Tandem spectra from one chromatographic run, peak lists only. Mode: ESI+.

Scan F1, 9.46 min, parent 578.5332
Minor, ≤ 8 % at m/z 97.0837.
Moderate, 8–33 % at m/z 284.3392	575.5732	576.5268	576.4616	575.4776	361.2240	151.0953	256.2967	285.3435	462.4353	466.2913	322.2296	313.2744	254.3209	474.3851	465.3227.
Major, > 33 % at m/z 578.5308.

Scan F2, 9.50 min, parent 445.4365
Major, > 33 % at m/z 443.4374	387.3890	443.4116	399.2949	319.2825	95.1018	235.1897	359.3215	402.2197	147.1426	229.2146	275.1718	244.2157	123.0590	443.4988	283.0194	333.3297	427.3672.

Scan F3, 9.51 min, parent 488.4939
Major, > 33 % at m/z 486.4910	401.4108	359.3215	123.0634	485.4849	430.4176	253.1835	473.4634	486.4969	486.4818	159.1486	125.0766	376.4006	403.4142	429.4369	480.3814	227.1819	486.3461.

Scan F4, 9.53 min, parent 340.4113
Minor, ≤ 8 % at m/z 194.2181	100.0916	138.1164	183.1973.
Moderate, 8–33 % at m/z 109.1180	107.1044	111.1358	338.3922	94.9965	135.1361	142.1431	296.3420	96.0938	159.0894	163.0681	107.0652	153.0201.
Major, > 33 % at m/z 340.4108.

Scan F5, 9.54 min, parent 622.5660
Moderate, 8–33 % at m/z 226.9878	216.9526	263.1703	283.2284	324.4021	620.5363	195.1763	409.3343	282.3543	419.4191	553.4991	319.2780	399.4041	618.8418	133.1190	193.1875	251.1952.
Major, > 33 % at m/z 622.5640.

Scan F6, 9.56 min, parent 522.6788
Minor, ≤ 8 % at m/z 123.1408	408.3427	409.3436	219.1364	109.1181	296.1977	237.1426	115.0901	362.3105	103.0383.
Moderate, 8–33 % at m/z 250.1830	191.1350	520.4830	251.1892	279.1832	278.1863	519.3945.
Major, > 33 % at m/z 522.6798.

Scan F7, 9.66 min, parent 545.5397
Moderate, 8–33 % at m/z 123.1384	458.5039	481.3528	123.0603	499.5205	528.5240	485.4802	543.3860	527.6152	378.3011	111.0205	173.1395	515.3113.
Major, > 33 % at m/z 545.5440	543.5262	527.5318	543.4828	457.5056.

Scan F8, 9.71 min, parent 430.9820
Moderate, 8–33 % at m/z 428.3859	265.2189	139.0959	323.0054	343.2383	279.2010	384.7588	401.1961	247.1765	249.1865	429.3498	123.0603	125.1134	177.1380	364.8914	197.1165.
Major, > 33 % at m/z 226.9877	158.9888.

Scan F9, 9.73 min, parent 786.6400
Minor, ≤ 8 % at m/z 447.9772	389.2892	784.6811	344.2530	235.1989	451.3351	616.6055	235.1745	243.9730	282.1989.
Moderate, 8–33 % at m/z 226.9858	362.9813	481.3511	305.2159	451.2083	277.2222	215.1794.
Major, > 33 % at m/z 786.6409.

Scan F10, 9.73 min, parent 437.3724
Moderate, 8–33 % at m/z 127.1297	435.3207	189.1968	219.1775	371.2143	435.3629	103.1069	212.0898	239.1624	434.3491	115.0879	139.0067	109.0785	123.0624	123.1355	149.1546.
Major, > 33 % at m/z 113.0168	169.0504.

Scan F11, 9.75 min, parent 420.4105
Major, > 33 % at m/z 122.0754	193.1094	338.3888	418.3931	418.3357	149.0439	333.2154	163.1354	319.1971	280.2074	338.2204	417.3514	155.0916	347.3150	249.1813	377.2921	261.2326	379.2315.

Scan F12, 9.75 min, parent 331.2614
Moderate, 8–33 % at m/z 182.0956.
Major, > 33 % at m/z 132.1025	110.1196	139.0948	184.1385	102.1081	329.2476	273.1982	193.0836	215.0814	274.1960	229.1165	172.0972	288.2002	328.2431	271.1950.

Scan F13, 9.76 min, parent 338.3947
Moderate, 8–33 % at m/z 253.1370	296.3224	109.1187	121.0801	94.0243	181.1165	145.1309	320.3860	218.1839	221.1161	150.0858	179.1024	209.1446	165.0758	296.3567.
Major, > 33 % at m/z 338.3911	161.0826	175.1422.

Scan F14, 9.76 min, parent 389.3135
Moderate, 8–33 % at m/z 149.0419	387.2923	277.1770	214.1308	335.2601	291.2052	208.1699	303.2286	249.2222	289.1877	255.2346	203.1377	251.1568	307.2242	173.0202	219.1358	237.1330.
Major, > 33 % at m/z 389.3081.

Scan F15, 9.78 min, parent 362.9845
Moderate, 8–33 % at m/z 361.2079	343.2377	123.0601	353.2382	301.2252	138.0475	193.1186	303.1992	347.2484	249.1783	166.9634	301.1872	307.1939	247.1652.
Major, > 33 % at m/z 158.9872	361.3211	361.2854	226.9839.

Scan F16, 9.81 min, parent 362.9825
Moderate, 8–33 % at m/z 226.9899	57.0499	301.2686	360.3242	277.2243	275.2354	278.8087	91.0060	138.0813	193.1073	323.2057	235.1745	237.1536.
Major, > 33 % at m/z 361.2968	361.3264	361.2187	158.9896	123.0610.

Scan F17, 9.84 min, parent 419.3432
Moderate, 8–33 % at m/z 417.3673	417.3086	417.3379	401.3691	193.1117	279.2043	357.2928	357.1874	387.2107	403.3285	123.1323	361.2898	122.1192	363.3493	122.0752	319.2388	137.0797.
Major, > 33 % at m/z 419.3383.

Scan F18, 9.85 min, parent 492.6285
Major, > 33 % at m/z 489.3827	383.2739	238.2891	490.3897	489.5786	350.2545	424.3085	364.3555	277.2143	233.1521	337.2501	195.0984	97.1111	140.1519	270.0806	181.0778	490.5134	125.1535.

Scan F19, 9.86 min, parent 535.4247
Major, > 33 % at m/z 532.6352	533.4569	535.4216	532.5051	532.5485	520.6422	123.1000	471.8869	303.2013	521.7019	201.1442	447.4196	430.4066	153.1186	179.0932	149.1521	329.1154	483.5022.

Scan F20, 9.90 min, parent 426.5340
Major, > 33 % at m/z 254.3216	202.2457	193.1488	128.1597	111.0918	191.1319	203.2539	252.1203	109.1139	230.2844	295.2431	143.1486	359.3047	289.1900	123.1000	315.2009	333.2085	184.2305.

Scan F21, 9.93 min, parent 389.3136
Minor, ≤ 8 % at m/z 181.1207	255.1381	261.1790	287.1863	203.0627	203.1337	342.3243	387.2580	109.1160.
Moderate, 8–33 % at m/z 387.2982	155.1027	124.1047	311.2835	331.3066	162.1670	165.0822	315.2150.
Major, > 33 % at m/z 389.3141.

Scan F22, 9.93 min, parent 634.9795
Moderate, 8–33 % at m/z 430.9846	158.9893	633.4587	612.7859	502.4759	196.2316	181.1073	182.8472	334.3285	357.9515	391.3460	544.1147	631.5817	133.0042	363.9794	631.6241.
Major, > 33 % at m/z 226.9874	362.9826.

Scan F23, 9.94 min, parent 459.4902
Moderate, 8–33 % at m/z 365.3583	443.4190	135.0014	237.1806	191.0331	367.3807	179.0954	137.0817	427.3305	457.3726	367.4233	403.3948	193.1594	121.1202	343.3038	397.3610.
Major, > 33 % at m/z 459.4901	457.4731.

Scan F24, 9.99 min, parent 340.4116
Minor, ≤ 8 % at m/z 116.0987	256.3109	117.1369	144.1623	171.1869	76.9692	114.1085	255.2095	298.3584	170.1831	203.1008	251.1650	329.0270	244.2077	100.1320.
Moderate, 8–33 % at m/z 102.1065	116.1239.
Major, > 33 % at m/z 340.4124.

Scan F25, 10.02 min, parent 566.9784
Moderate, 8–33 % at m/z 565.3878	564.9952	564.6262	165.1867	565.3541	564.7181	90.9968	294.9853	565.4320	532.5471	430.0769	499.3233	175.1589.
Major, > 33 % at m/z 226.9823	564.4576	563.4551	520.6601	362.9792.

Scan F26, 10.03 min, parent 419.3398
Major, > 33 % at m/z 417.3571	417.3293	193.1162	144.0214	403.3348	123.0603	303.1598	204.1156	223.1252	253.1408	357.3617	112.1286	171.1542	337.2112	374.2249	251.1970	265.2239	192.1370.

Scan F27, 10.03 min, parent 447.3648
Major, > 33 % at m/z 445.4260	445.3490	445.3840	120.9825	389.2863	174.9587	243.2014	387.3095	123.0591	294.3220	373.3283	239.0936	400.2920	147.1362	432.3047	275.1665	294.2161	334.2570.

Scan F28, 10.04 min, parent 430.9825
Moderate, 8–33 % at m/z 90.9919	161.0462	375.3161	429.3693	177.1170	355.2779	313.2676	283.2066	261.1794	227.9901	50.0097	149.0477	184.9244	244.1101	190.8625	194.2265	196.1314.
Major, > 33 % at m/z 158.9880.

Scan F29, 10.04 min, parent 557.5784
Moderate, 8–33 % at m/z 555.5685	215.1768	333.3311	555.3013	434.4509	316.2410	537.4498	445.3089	515.2575	219.9564	179.1306	420.4391	554.4152	158.9940	207.1306	250.9683.
Major, > 33 % at m/z 557.5789	554.4744.

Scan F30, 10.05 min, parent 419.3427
Moderate, 8–33 % at m/z 417.3595	417.4264	234.1411	200.0309	155.0359	200.1435	293.1826	353.1889	417.3340	347.7226	150.1481	417.3011	224.1683	233.1158	310.0103	335.2648	259.1280.
Major, > 33 % at m/z 419.3426.

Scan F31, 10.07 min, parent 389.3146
Major, > 33 % at m/z 387.3111	341.2568	193.1659	341.2054	207.1426	387.3687	291.1793	133.1094	331.2859	303.2856	329.2356	223.1332	235.1361	310.0233	251.1651	275.2592	127.8304	357.2776.

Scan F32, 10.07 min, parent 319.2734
Moderate, 8–33 % at m/z 275.2163.
Major, > 33 % at m/z 317.2551	141.0981	187.1413	123.0994	125.1240	188.0273	220.2111	317.2049	109.0238	183.1491	304.2119	213.1501	177.1618	287.2087	172.0857	221.1722	184.9232.

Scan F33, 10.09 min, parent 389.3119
Moderate, 8–33 % at m/z 331.2502	219.1422	261.2353	317.2421	319.2461	179.0959	215.1655	135.0267	251.1680	123.1348	273.1823	318.1077	359.2853	177.1274	208.1003	160.1528.
Major, > 33 % at m/z 387.3111	107.1055.

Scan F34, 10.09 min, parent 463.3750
Moderate, 8–33 % at m/z 282.1908	121.0847	249.2411	293.2375	387.2301.
Major, > 33 % at m/z 461.4541	461.3879	144.1167	401.3854	111.1371	319.2875	191.0606	357.2320	388.8024	245.1290	460.8752	387.3998	389.3246.

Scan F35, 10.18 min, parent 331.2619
Moderate, 8–33 % at m/z 98.0818.
Major, > 33 % at m/z 303.1779	243.1101	109.1239	123.1419	144.1081	133.0159	243.1473	271.9727	275.2157	287.2083	153.1169	323.0691.

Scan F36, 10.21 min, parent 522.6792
Moderate, 8–33 % at m/z 479.4162	197.0490.
Major, > 33 % at m/z 520.6724	161.1615	520.4363	109.1210	483.4389	506.4485	331.3234	455.4542	179.2152	228.2876	293.1853	520.9280	247.2519	258.1679	284.1057	320.9282.

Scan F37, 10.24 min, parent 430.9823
Moderate, 8–33 % at m/z 361.2314	123.0978	371.2927	184.2062	321.2120	321.2905	319.2316	137.1123	246.2323	295.3012	149.0499.
Major, > 33 % at m/z 158.9925	177.1565	367.2868	203.1336	235.1714	153.0840	373.3265.

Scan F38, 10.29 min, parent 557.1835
Moderate, 8–33 % at m/z 459.4577	225.2157	552.7503	357.0892	446.4002	197.1421	181.1105.
Major, > 33 % at m/z 557.1794	554.9492	555.5597	554.4604	216.9545	555.4857	226.9882	413.2854	555.4439	210.1468	233.1888.

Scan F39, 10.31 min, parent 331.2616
Major, > 33 % at m/z 181.1057	165.1092	161.1586	219.0897	122.9783	329.2401	315.2844	317.1709	275.1939	232.9731	264.1596	241.1584.

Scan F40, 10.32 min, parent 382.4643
Moderate, 8–33 % at m/z 251.1657	186.2082	123.1329	193.1857	123.0931	193.1083	125.9293	156.0452	162.1152	205.1465	303.0913	315.2667	230.2831	238.2893	336.3423	168.1848	244.1379.
Major, > 33 % at m/z 158.1718.

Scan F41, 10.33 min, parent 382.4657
Moderate, 8–33 % at m/z 140.1612	172.1924	186.2091	337.2740	108.1153	177.1545	280.1790	345.3195	179.1380	195.1294	203.2049	223.1203	210.1120	321.2250	275.1938	327.1849	125.0033.
Major, > 33 % at m/z 158.1746.

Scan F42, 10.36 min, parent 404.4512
Moderate, 8–33 % at m/z 305.1751	348.1974	378.2932	304.2057	347.2342.
Major, > 33 % at m/z 402.4780	402.3562	359.3423	240.1362	123.0624	387.2733	233.1490	347.3090	347.2663	193.1156	210.1463	216.1646	264.1826.

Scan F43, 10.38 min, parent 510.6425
Moderate, 8–33 % at m/z 254.3194	286.3577	508.4123	507.4035	507.4604	172.1408	151.1923	507.6525	123.0611	121.1225	158.9891	239.1365	280.1984	192.2301	229.2558	508.5768	135.0213.
Major, > 33 % at m/z 508.6650.

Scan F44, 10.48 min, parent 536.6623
Major, > 33 % at m/z 520.6873	284.3495	533.6586	293.1964	364.3211	137.1239	151.0702	291.1822	534.9246	133.1222	186.1723	236.1437	361.3448	332.3653	122.1287	124.1142	279.1992	319.2946.

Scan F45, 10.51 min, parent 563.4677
Moderate, 8–33 % at m/z 561.5229	158.9944	561.4507	560.4946	249.1624	449.3777	510.6669	291.1893	225.9633	560.6752	495.3638	153.0820	169.1962	295.2522	261.2032.
Major, > 33 % at m/z 226.9982	561.5002	561.5297.

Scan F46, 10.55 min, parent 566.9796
Moderate, 8–33 % at m/z 565.4774	564.7498	207.1764	256.3102	499.5405	532.6040	565.3854	215.0659	325.2506	563.4824	565.4159	165.1252	376.3513	227.9999	419.3330.
Major, > 33 % at m/z 226.9934	158.9936	564.4843.

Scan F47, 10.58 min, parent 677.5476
Major, > 33 % at m/z 675.5911	494.6722	551.4393	158.9957	675.7402	308.0571	675.6960	675.5203	538.6904	315.2430	151.0681	467.3395	616.6030	242.9216	362.9964	363.2514	675.6508	193.1517.

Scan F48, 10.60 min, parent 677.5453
Moderate, 8–33 % at m/z 675.5891	264.1645	607.4880	612.5913	674.5896	226.9840	613.4374	674.6318	423.2683	229.0373	254.2585	305.1964	675.6647	194.1490	278.2411	641.5327	674.6770.
Major, > 33 % at m/z 677.5481.

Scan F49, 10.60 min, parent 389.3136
Minor, ≤ 8 % at m/z 277.2293	319.1681	125.0802	253.2439	298.2162	353.2414	161.1574	315.2155	123.0649	387.3757	137.1288	261.1956	329.2242	347.2292.
Moderate, 8–33 % at m/z 387.2916	187.0621	152.0885.
Major, > 33 % at m/z 389.3125.

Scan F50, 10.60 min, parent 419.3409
Moderate, 8–33 % at m/z 417.3247	161.0802	335.2583	117.0309	219.1337	136.1052	355.3357	280.2501	329.3398	165.1089	236.1618	279.2081	333.2528	361.2579	263.2036	331.2389.
Major, > 33 % at m/z 419.3402	417.3592.

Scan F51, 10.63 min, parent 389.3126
Major, > 33 % at m/z 387.2866	193.1049	153.1443	165.1087	108.0951	125.1216	332.2225	321.1746	294.2707	184.9964	248.2314	251.1469	275.1534	255.1562	341.2247	149.0393	168.0707	271.1893.

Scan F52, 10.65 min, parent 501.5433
Moderate, 8–33 % at m/z 443.4026	499.3971	133.0063	435.3987	466.3594	433.3604	443.5040	459.3325	95.0966	415.0729	249.1416	290.1811	319.2118.
Major, > 33 % at m/z 158.9853	226.9804	499.5147	499.4418	252.9102.

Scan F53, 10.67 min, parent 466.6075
Major, > 33 % at m/z 464.3894	175.9842	107.0623	159.0034	97.0827	113.0780	221.2299	307.1986	463.3827	309.2324	336.2420	99.0004	116.0672	169.0770	181.1093	117.1117	179.1324	111.1391.

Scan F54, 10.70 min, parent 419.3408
Major, > 33 % at m/z 359.2850	359.3138	417.3306	417.3657	401.3696	110.1266	235.1696	277.3102	298.3209	335.2414	263.2100	120.1476	185.9155	247.1716	295.1937	155.0937	208.1380	278.1964.

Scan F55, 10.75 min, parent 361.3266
Major, > 33 % at m/z 136.1134	359.3293	122.0941	271.2160	141.1166	249.1589	344.2517	90.9915	266.1997	123.1057	262.2653	313.2561	217.1991	218.1300	277.1870	303.2134	347.3572	175.1090.

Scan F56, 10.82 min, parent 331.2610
Moderate, 8–33 % at m/z 263.1967	135.1337	303.2032	121.1182	273.2064	151.1397	149.0912	212.1767	263.1579	92.0724	166.0836	184.1386	225.0957	194.1486	240.3027	263.1256.
Major, > 33 % at m/z 331.2622	329.2453.

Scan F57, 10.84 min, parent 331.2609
Moderate, 8–33 % at m/z 273.2036	165.0872	96.0977	147.1049	271.2069	129.1349	268.3028	139.0559	275.2076	250.1645	273.1773	163.1671	170.0055	215.1648	329.2527	151.1275	153.1160.
Major, > 33 % at m/z 331.2616.

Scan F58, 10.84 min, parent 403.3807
Moderate, 8–33 % at m/z 309.1764	139.0559	177.1194	192.1100	243.1591	155.0481	235.1653	283.3067	371.7020.
Major, > 33 % at m/z 403.3803	401.2787	401.2552	291.2006	210.1059	313.2572	109.0806	345.3150	276.1774.

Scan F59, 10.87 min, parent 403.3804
Moderate, 8–33 % at m/z 277.2321	175.0934	167.0932	359.3234	343.2430	386.4158	346.2686	351.2123	243.9823	247.2358	98.9993	221.1444	385.2780	401.3045	177.0982	276.1825.
Major, > 33 % at m/z 403.3824	401.3403.

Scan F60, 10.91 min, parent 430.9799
Major, > 33 % at m/z 158.9924	429.3339	226.9949	429.3707	160.0113	313.2617	331.2148	165.0867	232.2080	122.1203	163.1080	387.3504	361.3073	371.3516	163.1385	363.2301	375.3549	429.4089.

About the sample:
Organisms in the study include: Acropora, Porites
Mass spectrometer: maXis
Setting: Malden island
Material: coral or algae tissue disc
Extract: 70% methanol
Transect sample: C
Method: maXis qTOF positive mode
Data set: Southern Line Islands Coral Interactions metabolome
